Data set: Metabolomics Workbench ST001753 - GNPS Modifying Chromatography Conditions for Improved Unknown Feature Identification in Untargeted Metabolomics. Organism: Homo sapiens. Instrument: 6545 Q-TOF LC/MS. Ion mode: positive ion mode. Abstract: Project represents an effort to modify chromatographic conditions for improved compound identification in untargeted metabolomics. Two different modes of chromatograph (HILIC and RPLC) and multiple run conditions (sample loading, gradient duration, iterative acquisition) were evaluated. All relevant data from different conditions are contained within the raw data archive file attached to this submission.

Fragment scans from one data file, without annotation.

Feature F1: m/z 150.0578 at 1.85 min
#Ion m/z  Relative intensity
44.0414  66
56.0401  1000
61.0007  699
74.0127  57
86.0475  74
87.0149  141
104.0411  68

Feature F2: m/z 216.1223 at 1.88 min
#Ion m/z  Relative intensity
45.0245  217
55.0079  90
55.0445  190
56.0407  82
57.0242  149
69.0226  83
70.0547  93
72.0699  412
82.0534  103
84.0695  1000
85.0180  96
86.0847  222
96.0331  103
96.0685  154
113.0098  148
114.0791  203
124.0626  82
156.0893  117

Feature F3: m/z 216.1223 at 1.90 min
#Ion m/z  Relative intensity
55.0448  202
56.0397  114
57.0242  173
57.0594  128
58.0185  95
67.0446  92
68.0389  84
69.0229  190
69.0590  74
71.0381  135
72.0703  760
84.0697  1000
84.9489  88
86.0845  192
114.0783  179
138.0807  74
142.0334  70
198.0984  145

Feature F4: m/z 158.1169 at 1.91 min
#Ion m/z  Relative intensity
42.0260  85
43.0099  153
44.0411  104
46.0575  233
55.0452  70
58.0566  959
59.0637  112
67.0446  130
70.0561  349
82.0546  85
83.0466  82
85.0021  56
95.0392  161
98.0858  1000
102.0439  260
112.0730  118
112.0992  232
140.0942  266

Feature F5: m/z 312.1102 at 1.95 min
#Ion m/z  Relative intensity
56.0401  154
81.0236  169
88.0284  506
104.0415  523
127.0270  273
132.0877  134
133.0201  525
143.0447  293
150.0451  312
184.0520  158
200.0742  175
220.0670  120
228.0533  114
230.0678  363
248.0807  404
258.0645  116
276.0753  1000
294.0850  369

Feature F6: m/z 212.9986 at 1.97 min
#Ion m/z  Relative intensity
70.0537  451
71.9718  70
72.0699  60
81.0059  206
84.0688  42
87.9658  1000
96.0661  122
111.0505  49
113.0568  94
123.0579  113
125.0055  75
135.0773  65
140.9757  105
144.0990  90
153.0979  163
169.9788  70

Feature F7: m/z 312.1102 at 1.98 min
#Ion m/z  Relative intensity
61.0019  136
69.0240  176
85.0171  315
88.0286  325
102.0428  108
104.0416  565
127.0257  189
132.0888  115
133.0190  816
143.0450  245
150.0460  429
200.0794  224
202.0601  150
220.0667  220
230.0708  433
248.0806  340
276.0757  1000
294.0854  214

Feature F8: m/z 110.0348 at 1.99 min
#Ion m/z  Relative intensity
55.0203  1000
56.0407  281
66.0243  47
81.0338  45
82.0297  194
82.0389  124
83.0499  201
93.0334  40

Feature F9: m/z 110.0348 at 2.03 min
#Ion m/z  Relative intensity
55.0212  1000
56.0414  300
82.0310  164
83.0507  212
93.0351  97

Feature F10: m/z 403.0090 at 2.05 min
#Ion m/z  Relative intensity
159.0177  150
212.9883  775
234.9698  1000

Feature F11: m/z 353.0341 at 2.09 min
#Ion m/z  Relative intensity
62.9747  248
78.9378  205
86.0871  157
147.9678  366
149.9722  369
193.0140  412
219.0380  1000
219.9892  662
221.0478  363
226.0342  144
227.0361  155
233.0178  152
234.9711  208
247.0257  464
249.0134  584
291.0161  728
295.0222  259
309.0287  274

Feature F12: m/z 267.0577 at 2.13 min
#Ion m/z  Relative intensity
62.9742  149
70.0801  60
84.0718  988
116.0567  133
132.0568  425
132.9876  443
135.0047  735
137.0352  1000
154.0586  158
175.0246  619
203.9775  553
224.1529  48

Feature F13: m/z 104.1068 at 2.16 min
#Ion m/z  Relative intensity
44.0423  67
45.0260  492
45.0494  94
56.0408  93
58.0568  299
59.0644  165
60.0726  1000
61.0019  95
78.0317  108

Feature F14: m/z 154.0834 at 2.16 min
#Ion m/z  Relative intensity
40.9792  179
45.9711  291
56.9542  244
57.0596  177
67.9888  611
69.0622  1000
73.0190  582
79.0430  164
80.0398  680
82.0552  476
83.9682  289
95.0524  592
95.0760  835
108.0096  100
108.0684  360
112.0715  462
124.0743  213
152.0133  165

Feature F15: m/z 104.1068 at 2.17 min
#Ion m/z  Relative intensity
44.0410  61
45.0264  958
45.0500  184
45.9788  95
56.0407  111
58.0574  461
59.0645  144
60.0724  1000
61.0017  399
77.0034  53
78.0320  139

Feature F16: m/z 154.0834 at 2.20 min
#Ion m/z  Relative intensity
50.9994  147
56.9561  555
66.9921  193
67.0315  136
70.0573  856
81.0226  256
82.0554  460
83.9662  756
84.0677  328
94.0040  250
98.0522  1000
108.0100  200
111.0302  462
112.0259  196
121.9794  350
123.0554  402
124.0617  298
126.0646  604

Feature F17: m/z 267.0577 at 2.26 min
#Ion m/z  Relative intensity
85.0914  143
86.0887  1000
116.0974  111
125.0342  157
132.0524  942
135.0257  650
138.0432  381
151.0378  370
160.0550  93
170.0371  426
177.0291  157
221.0128  176
222.0188  127

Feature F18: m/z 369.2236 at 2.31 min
#Ion m/z  Relative intensity
70.0573  452
81.0601  118
98.0507  164
112.0773  667
116.0603  114
126.0450  118
157.0978  946
195.1008  169
209.1256  121
213.1115  1000
237.1217  160
254.1471  679
272.1602  237
307.2091  106
310.1637  154
333.1889  148
351.2027  281
352.1860  643

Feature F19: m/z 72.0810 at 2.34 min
#Ion m/z  Relative intensity
42.0280  373
43.0485  59
44.0432  66
53.0314  56
55.0477  489
56.0427  397
57.0504  1000

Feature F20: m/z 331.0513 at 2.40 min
#Ion m/z  Relative intensity
56.9605  110
86.0894  238
96.0708  115
132.9767  101
137.0295  170
156.0323  117
163.0451  142
176.0561  162
178.0576  102
181.0559  465
200.0701  299
207.0365  1000
211.0575  108
225.0461  550
251.0272  239
269.0728  177
272.9387  99
285.1567  218

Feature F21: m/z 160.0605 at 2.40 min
#Ion m/z  Relative intensity
42.0293  437
45.0287  403
55.0492  274
56.0443  1000
58.0231  200
58.0600  147
58.9886  82
59.0428  182
60.0392  346
60.0757  250
74.0545  505
86.0534  747
88.0316  120
100.0678  63
101.0516  102
102.0483  195
132.0604  232
142.0543  94

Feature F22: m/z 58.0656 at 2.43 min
#Ion m/z  Relative intensity
41.0356  1000
42.0301  478
43.0376  729

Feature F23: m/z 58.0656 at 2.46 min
#Ion m/z  Relative intensity
41.0359  426
41.0973  54
41.3732  49
42.0316  508
43.0385  1000
43.3372  51
56.0459  206
58.0621  565

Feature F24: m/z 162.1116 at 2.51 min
#Ion m/z  Relative intensity
43.0151  393
57.0303  175
58.9919  121
59.0712  109
60.0778  941
85.0247  798
86.9845  51
97.0209  48
102.0878  383
103.0350  1000
132.0785  59

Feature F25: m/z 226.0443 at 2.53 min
#Ion m/z  Relative intensity
70.0630  305
70.0845  22
83.0594  311
88.0210  148
94.0665  68
118.9947  249
122.0583  111
180.0710  137
226.0415  1000

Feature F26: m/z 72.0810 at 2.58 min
#Ion m/z  Relative intensity
42.0335  642
44.0492  203
55.0541  747
56.0489  776
57.0569  1000
72.0798  157

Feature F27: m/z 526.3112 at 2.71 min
#Ion m/z  Relative intensity
110.0692  43
112.8972  28
133.0969  22
175.1174  111
176.0641  58
271.1722  50
282.0746  27
334.0750  22
350.0490  23
381.0246  106
396.1935  41
401.6696  37
408.0233  31
410.0441  42
414.7318  35
482.2827  82
508.2884  21
526.3064  1000

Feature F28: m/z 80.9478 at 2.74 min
#Ion m/z  Relative intensity
51.0220  318
53.0400  896
62.9626  1000
77.0394  189
79.0526  287

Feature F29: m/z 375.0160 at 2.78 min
#Ion m/z  Relative intensity
128.0443  89
132.0006  92
147.0750  126
147.1102  229
151.1193  103
161.0179  116
173.9938  98
176.0657  133
200.9709  155
207.0180  148
216.9872  107
225.0558  149
260.2000  157
269.0537  109
285.0181  125
315.0635  97
331.0143  147
375.0140  1000

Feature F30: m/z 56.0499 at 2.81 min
#Ion m/z  Relative intensity
41.0265  1000
56.0491  377

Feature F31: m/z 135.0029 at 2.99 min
#Ion m/z  Relative intensity
42.0349  553
62.9812  781
74.9310  1000
77.0400  177
81.0526  136
81.9604  459
86.0954  212
91.0563  565
93.0441  298
102.9525  403
107.0498  431
108.0449  219
120.0776  125

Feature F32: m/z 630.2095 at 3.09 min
#Ion m/z  Relative intensity
176.0643  141
248.0869  54
337.0602  1000
338.0636  60
338.1178  792

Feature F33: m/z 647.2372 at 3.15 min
#Ion m/z  Relative intensity
192.0385  217
264.0604  79
323.1236  130
353.0300  53
354.0335  41
354.0908  1000
355.0909  56
413.1551  54
485.1765  229

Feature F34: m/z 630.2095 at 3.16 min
#Ion m/z  Relative intensity
176.0648  244
248.0862  60
337.0604  965
338.0637  124
338.1169  1000

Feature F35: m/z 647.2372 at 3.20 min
#Ion m/z  Relative intensity
192.0382  175
323.1237  126
353.0298  65
354.0303  46
354.0914  1000
355.0957  98
413.1556  57
485.1753  134

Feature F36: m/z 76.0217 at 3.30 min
#Ion m/z  Relative intensity
42.0344  270
43.0425  423
43.9557  83
57.9867  65
58.0657  243
58.9957  1000

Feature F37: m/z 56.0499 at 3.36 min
#Ion m/z  Relative intensity
40.0269  148
41.0260  439
56.0499  1000

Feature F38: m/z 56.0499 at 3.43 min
#Ion m/z  Relative intensity
40.0173  54
41.0264  307
56.0502  1000

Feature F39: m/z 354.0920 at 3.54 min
#Ion m/z  Relative intensity
70.0276  45
160.9621  52
182.0764  47
192.0385  1000
192.1215  41
264.0591  162
354.0898  62

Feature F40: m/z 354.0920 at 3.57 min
#Ion m/z  Relative intensity
104.1061  40
146.0244  43
151.0243  51
187.2243  41
190.9812  44
192.0386  1000
202.0584  64
221.9960  57
234.0488  47
264.0589  115
292.0231  41
336.1566  47
336.1835  65
354.0869  110

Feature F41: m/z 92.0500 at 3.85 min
#Ion m/z  Relative intensity
60.9575  49
65.0395  1000
66.0417  246

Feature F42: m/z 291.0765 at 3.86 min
#Ion m/z  Relative intensity
100.0404  48
114.0542  48
130.0641  42
146.0436  65
146.0594  84
158.0594  219
159.0275  1000
160.0767  237
199.0863  86
201.1040  44
245.0911  131

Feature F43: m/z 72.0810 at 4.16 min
#Ion m/z  Relative intensity
42.0249  714
44.0402  149
53.0282  130
55.0439  640
56.0396  320
57.0471  1000

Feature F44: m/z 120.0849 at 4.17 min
#Ion m/z  Relative intensity
77.0276  605
91.0423  231
93.0576  90
103.0426  1000

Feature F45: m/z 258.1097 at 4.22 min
#Ion m/z  Relative intensity
60.0695  66
86.0833  156
104.0937  1000
124.9860  240
126.0586  45
166.0483  88
184.0565  118

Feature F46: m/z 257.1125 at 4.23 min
#Ion m/z  Relative intensity
55.0075  76
80.0365  51
82.0526  233
85.0166  57
104.0940  257
108.0306  322
109.0401  64
125.0564  1000
126.0642  54
149.0076  129
160.0610  360
165.0499  51
240.0708  453

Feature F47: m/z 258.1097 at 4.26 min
#Ion m/z  Relative intensity
60.0707  65
86.0834  211
104.0940  1000
124.9849  208
166.0476  63
184.0576  84
241.0752  49

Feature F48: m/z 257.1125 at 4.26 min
#Ion m/z  Relative intensity
53.0283  57
56.0385  89
80.0366  62
82.0529  267
98.0462  60
104.0939  259
108.0309  598
109.0372  44
110.0483  45
120.0670  42
121.0692  55
125.0572  1000
126.0637  61
142.0466  43
149.0061  110
160.0609  159
169.0623  44
240.0706  607

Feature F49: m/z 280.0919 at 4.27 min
#Ion m/z  Relative intensity
44.0402  43
84.0316  47
84.0678  40
86.0838  178
104.0936  720
148.9918  52
158.9951  42
163.9993  63
176.0016  44
176.9754  43
216.1062  43
221.0026  1000
262.1129  56

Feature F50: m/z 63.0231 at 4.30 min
#Ion m/z  Relative intensity
47.9713  78
60.9961  1000

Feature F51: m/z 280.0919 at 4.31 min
#Ion m/z  Relative intensity
84.0317  44
86.0837  156
104.0939  648
175.9969  42
221.0026  1000

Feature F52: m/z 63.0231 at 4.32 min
#Ion m/z  Relative intensity
60.9961  1000

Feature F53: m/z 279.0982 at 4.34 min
#Ion m/z  Relative intensity
56.0386  497
61.0000  182
70.0530  274
84.0316  454
86.0811  137
102.0418  290
102.0764  165
104.0399  1000
104.0936  276
110.0578  131
130.0346  269
133.0177  567
148.0464  132
150.0427  399
167.0774  180
175.0966  179
192.0960  129
221.0015  402

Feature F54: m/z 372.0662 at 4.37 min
#Ion m/z  Relative intensity
44.0399  72
62.9705  84
97.0843  46
101.0659  45
104.9784  188
116.9781  205
118.9588  85
129.0864  41
132.9720  41
158.9901  41
161.0319  45
174.0369  49
176.9935  47
196.0185  1000
208.0113  42
220.9874  448
241.0955  50

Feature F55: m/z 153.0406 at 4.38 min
#Ion m/z  Relative intensity
43.0079  67
55.0196  122
56.0214  48
68.0004  50
80.9967  150
83.0368  43
110.0201  477
110.0445  107
110.9954  47
111.0283  44
111.0488  100
135.0154  69
135.9997  1000

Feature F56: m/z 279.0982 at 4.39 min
#Ion m/z  Relative intensity
55.0437  135
56.0388  431
60.9994  140
67.0431  137
67.9685  127
70.0534  349
84.0320  546
84.0677  137
86.0837  185
104.0403  1000
104.0943  323
122.0438  166
124.9943  137
133.0175  982
150.0429  924
168.0512  470
170.0455  125
221.0042  214

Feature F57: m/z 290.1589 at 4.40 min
#Ion m/z  Relative intensity
55.0436  91
60.0696  329
70.0537  56
82.9309  44
84.0678  134
85.0159  1000
100.0267  62
101.0471  151
111.0303  333
114.0396  46
129.0413  264
132.0287  50
144.0848  65
146.0462  62
158.0465  75
160.0609  52
213.0604  297
245.0749  121

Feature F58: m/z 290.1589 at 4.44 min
#Ion m/z  Relative intensity
60.0699  158
84.0687  217
85.0160  1000
86.0196  46
101.0460  249
103.0265  92
110.0588  86
111.0306  227
115.0719  64
129.0401  318
146.0438  67
158.0453  46
160.0596  83
181.0759  46
213.0589  227
231.0687  85
245.0750  93
286.1373  46

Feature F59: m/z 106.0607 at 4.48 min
#Ion m/z  Relative intensity
51.0129  468
52.0163  505
77.0267  299
78.0302  1000
79.0424  90

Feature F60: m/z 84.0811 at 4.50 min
#Ion m/z  Relative intensity
41.0298  176
42.0253  107
55.0089  42
55.0438  197
56.0395  1000
67.0426  55
69.0464  92

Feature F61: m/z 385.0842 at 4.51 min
#Ion m/z  Relative intensity
81.0587  60
120.0671  174
130.0358  69
148.9910  106
176.0004  1000
219.9899  833
220.9954  78
222.0050  184
232.0117  72
237.0215  63
252.9493  84
257.0192  50
269.9387  47
308.0098  48
321.0536  97
323.0704  77
339.0631  305
367.0584  326

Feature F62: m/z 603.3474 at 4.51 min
#Ion m/z  Relative intensity
126.0381  190
196.0165  213
199.0567  195
204.0213  200
216.0801  630
240.1184  260
257.1451  469
258.1288  638
260.1459  184
275.9765  1000
276.9792  176
312.1335  248
329.1635  492
350.0662  574
388.2394  416
438.9994  250
457.2304  280
569.8652  173

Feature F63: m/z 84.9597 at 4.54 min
#Ion m/z  Relative intensity
40.9609  1000
41.0294  189
42.0251  162
43.0329  96
44.0398  171
55.0434  185
55.9239  616
56.0391  963
56.9324  232
56.9535  50
57.0224  110
57.0341  141
58.0175  111
65.0250  40
69.0457  204

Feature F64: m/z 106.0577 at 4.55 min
#Ion m/z  Relative intensity
51.0131  598
52.0164  555
77.0273  240
78.0303  1000
79.0431  83

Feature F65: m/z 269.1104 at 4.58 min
#Ion m/z  Relative intensity
70.0549  89
97.9791  134
110.0585  527
131.9709  87
132.0864  61
140.0550  164
152.0180  407
156.0126  44
165.1219  76
165.1352  41
181.0563  66
184.0084  107
190.0014  1000
209.0708  94
224.1089  44
233.0740  107

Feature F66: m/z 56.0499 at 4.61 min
#Ion m/z  Relative intensity
41.0177  1000

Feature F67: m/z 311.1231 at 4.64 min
#Ion m/z  Relative intensity
71.0578  41
84.0325  232
119.0353  62
123.0295  184
130.0364  119
136.0629  1000
147.0307  211
165.0402  827
178.0715  45
182.0667  344
202.0716  232
214.1100  62
220.9583  46
247.0138  57
248.0774  80

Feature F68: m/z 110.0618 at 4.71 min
#Ion m/z  Relative intensity
42.0307  73
44.0085  45
54.0060  65
54.0282  42
55.0245  72
56.0447  60
65.0333  1000
65.9596  42
67.0367  83
68.9768  231
81.0390  54
81.0521  58
81.9324  57
82.0592  53
83.0543  125
92.0446  162
93.0296  175
93.0488  87

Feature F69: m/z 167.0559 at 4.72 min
#Ion m/z  Relative intensity
42.0295  89
69.0392  74
80.0518  50
96.0493  153
103.0484  70
104.0515  223
120.0738  163
121.0776  1000
123.0599  60
124.0438  404
149.0385  120

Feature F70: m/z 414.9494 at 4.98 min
#Ion m/z  Relative intensity
129.1020  113
139.0112  103
175.1174  53
218.9681  1000
219.9703  47

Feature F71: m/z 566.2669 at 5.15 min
#Ion m/z  Relative intensity
110.0715  639
219.1222  98
225.0982  108
333.1680  141
334.1479  159
335.1459  89
351.1772  317
353.1539  357
412.1785  115
467.1906  89
480.2159  370
481.2094  106
509.2360  125
532.2139  89
538.2753  314
548.2499  265
553.2687  132
566.2650  1000

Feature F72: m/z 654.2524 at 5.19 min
#Ion m/z  Relative intensity
458.2713  1000
459.2735  148
480.2508  337

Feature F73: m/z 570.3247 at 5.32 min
#Ion m/z  Relative intensity
70.0663  28
141.1005  14
147.1110  21
169.0990  22
226.1557  61
244.1659  302
245.1715  15
256.1272  46
284.1531  21
315.1852  15
327.1670  34
333.0930  16
343.1256  16
345.9792  22
412.2503  70
435.0855  17
525.4440  25
570.3215  1000

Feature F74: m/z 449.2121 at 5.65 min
#Ion m/z  Relative intensity
60.0555  23
120.0626  14
126.0550  38
133.0292  25
187.1447  13
214.0708  20
247.0789  121
265.0865  30
290.1236  39
296.9535  23
306.1207  34
318.1162  35
336.1248  315
391.0464  14
398.1858  14
401.1823  18
419.1948  30
449.2104  1000
